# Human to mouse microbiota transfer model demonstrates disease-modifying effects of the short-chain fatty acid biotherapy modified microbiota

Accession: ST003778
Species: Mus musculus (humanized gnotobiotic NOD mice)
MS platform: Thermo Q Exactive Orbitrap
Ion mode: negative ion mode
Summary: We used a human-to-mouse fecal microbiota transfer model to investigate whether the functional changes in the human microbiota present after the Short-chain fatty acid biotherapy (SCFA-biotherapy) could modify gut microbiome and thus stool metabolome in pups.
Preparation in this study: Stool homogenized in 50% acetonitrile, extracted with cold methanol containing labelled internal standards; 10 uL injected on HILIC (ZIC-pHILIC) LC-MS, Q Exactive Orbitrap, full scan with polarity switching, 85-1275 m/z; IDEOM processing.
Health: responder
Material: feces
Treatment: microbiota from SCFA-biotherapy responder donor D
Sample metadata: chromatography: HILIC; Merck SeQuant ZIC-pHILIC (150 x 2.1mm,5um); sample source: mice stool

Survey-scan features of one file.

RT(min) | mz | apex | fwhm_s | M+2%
8.73 | 179.0384 | 6.7e6 | 23 | -
8.76 | 270.1095 | 5.6e6 | 26 | -
8.79 | 177.0224 | 7.4e6 | 20 | 5
8.82 | 87.0085 | 3.6e6 | 21 | -
8.86 | 220.1009 | 6.7e6 | 15 | 6
8.88 | 161.0453 | 4.4e7 | 20 | -
8.88 | 153.0191 | 2.4e7 | 15 | -
8.88 | 181.0504 | 8.8e6 | 15 | -
8.88 | 168.0664 | 8.5e6 | 15 | -
8.88 | 212.0562 | 4.6e6 | 16 | -
8.88 | 157.0140 | 3.5e6 | 18 | -
8.89 | 113.0242 | 3.5e6 | 22 | -
8.94 | 183.0660 | 7.1e6 | 16 | -
8.98 | 225.0071 | 3.4e7 | 27 | 5
9.03 | 147.0661 | 5.2e6 | 32 | -
9.07 | 228.0333 | 1.0e7 | 17 | 4
9.15 | 261.1089 | 5.1e6 | 35 | -
9.20 | 269.0664 | 3.5e6 | 20 | -
9.30 | 165.0666 | 5.7e6 | 17 | -
9.30 | 182.0456 | 3.8e6 | 16 | -
9.35 | 251.0781 | 8.6e7 | 14 | -
9.35 | 597.1450 | 7.5e6 | 43 | -
9.35 | 190.0177 | 4.0e6 | 20 | -
9.36 | 166.0176 | 3.2e7 | 15 | 5
9.36 | 431.1194 | 5.6e6 | 18 | -
9.41 | 243.1234 | 6.3e6 | 17 | -
9.41 | 110.9755 | 3.7e6 | 15 | -
9.42 | 276.0733 | 3.8e6 | 18 | -
9.48 | 307.0818 | 7.3e6 | 16 | -
9.51 | 181.0504 | 2.9e7 | 16 | -
9.51 | 289.1402 | 6.0e6 | 15 | -
9.54 | 183.0659 | 3.8e6 | 17 | -
9.56 | 196.0282 | 7.1e6 | 15 | 13
9.59 | 278.0698 | 3.5e6 | 30 | -
9.60 | 185.0453 | 1.4e7 | 21 | -
9.62 | 187.0721 | 2.0e7 | 14 | -
9.65 | 204.0874 | 5.3e6 | 52 | -
9.68 | 160.0613 | 6.5e6 | 35 | -
9.69 | 254.0666 | 1.8e7 | 19 | -
9.72 | 172.0613 | 6.1e6 | 44 | -
9.77 | 215.0559 | 6.5e6 | 27 | -
9.79 | 154.0507 | 6.9e6 | 18 | -
9.80 | 269.1253 | 1.3e7 | 44 | -
9.80 | 188.0925 | 4.2e6 | 33 | -
9.83 | 567.1343 | 3.9e6 | 48 | -
9.88 | 111.0198 | 2.1e7 | 14 | -
9.88 | 243.0618 | 7.8e6 | 14 | -
9.88 | 176.0561 | 4.3e6 | 32 | -
9.88 | 200.0561 | 3.5e6 | 34 | -
9.91 | 164.0715 | 4.6e7 | 15 | -
9.92 | 446.1408 | 4.1e6 | 13 | -
9.94 | 194.9965 | 7.1e6 | 19 | -
9.98 | 253.1190 | 1.4e7 | 17 | -
10.03 | 245.1391 | 4.4e6 | 13 | -
10.03 | 265.1189 | 4.0e6 | 12 | -
10.07 | 206.9965 | 9.3e7 | 16 | 5
10.07 | 387.1078 | 4.1e6 | 19 | -
10.07 | 247.0930 | 3.7e6 | 40 | -
10.09 | 89.0242 | 5.5e6 | 24 | -
10.16 | 332.0770 | 4.4e6 | 17 | -
10.19 | 135.0310 | 2.5e7 | 14 | -
10.25 | 226.0828 | 1.9e7 | 15 | -
10.25 | 110.0357 | 3.6e6 | 15 | -
10.31 | 249.0612 | 3.6e6 | 16 | -
10.34 | 172.0070 | 6.7e6 | 14 | 6
10.38 | 91.0398 | 4.2e6 | 6 | -
10.39 | 329.1024 | 2.2e7 | 25 | 4
10.41 | 164.0476 | 9.9e6 | 21 | -
10.44 | 225.0070 | 5.1e7 | 35 | -
10.44 | 161.0452 | 1.3e7 | 39 | -
10.44 | 173.0564 | 5.0e6 | 25 | -
10.44 | 91.0398 | 5.0e6 | 8 | -
10.45 | 270.0976 | 3.7e6 | 24 | -
10.48 | 133.0504 | 4.2e6 | 23 | -
10.48 | 202.0915 | 3.5e6 | 29 | -
10.50 | 128.0350 | 8.9e6 | 25 | -
10.51 | 287.0768 | 4.2e6 | 24 | -
10.54 | 130.0871 | 3.1e7 | 15 | -
10.54 | 137.1042 | 5.3e6 | 15 | -
10.54 | 364.1505 | 4.0e6 | 14 | -
10.56 | 211.0277 | 4.0e7 | 30 | -
10.56 | 313.1517 | 4.9e6 | 15 | -
10.57 | 202.0717 | 5.3e8 | 29 | 1
10.57 | 405.1505 | 3.9e7 | 25 | 4
10.57 | 152.0020 | 1.6e7 | 15 | 5
10.57 | 224.0536 | 8.6e6 | 26 | -
10.57 | 366.1396 | 4.1e6 | 15 | 17
10.62 | 323.0977 | 2.9e7 | 20 | 3
10.62 | 202.0565 | 4.2e6 | 27 | -
10.69 | 409.1242 | 2.2e7 | 11 | 4
10.71 | 277.0924 | 3.6e6 | 58 | -
10.72 | 100.9854 | 4.7e6 | 81 | -
10.75 | 331.1179 | 5.3e6 | 17 | -
10.78 | 139.0398 | 4.1e6 | 21 | -
10.80 | 206.0251 | 5.3e6 | 15 | -
10.80 | 100.9853 | 4.5e6 | 4 | -
10.80 | 274.0924 | 3.8e6 | 35 | -
10.81 | 163.0609 | 8.2e7 | 25 | 2
10.83 | 206.0454 | 6.6e8 | 15 | 1
10.83 | 162.0557 | 2.6e7 | 16 | -
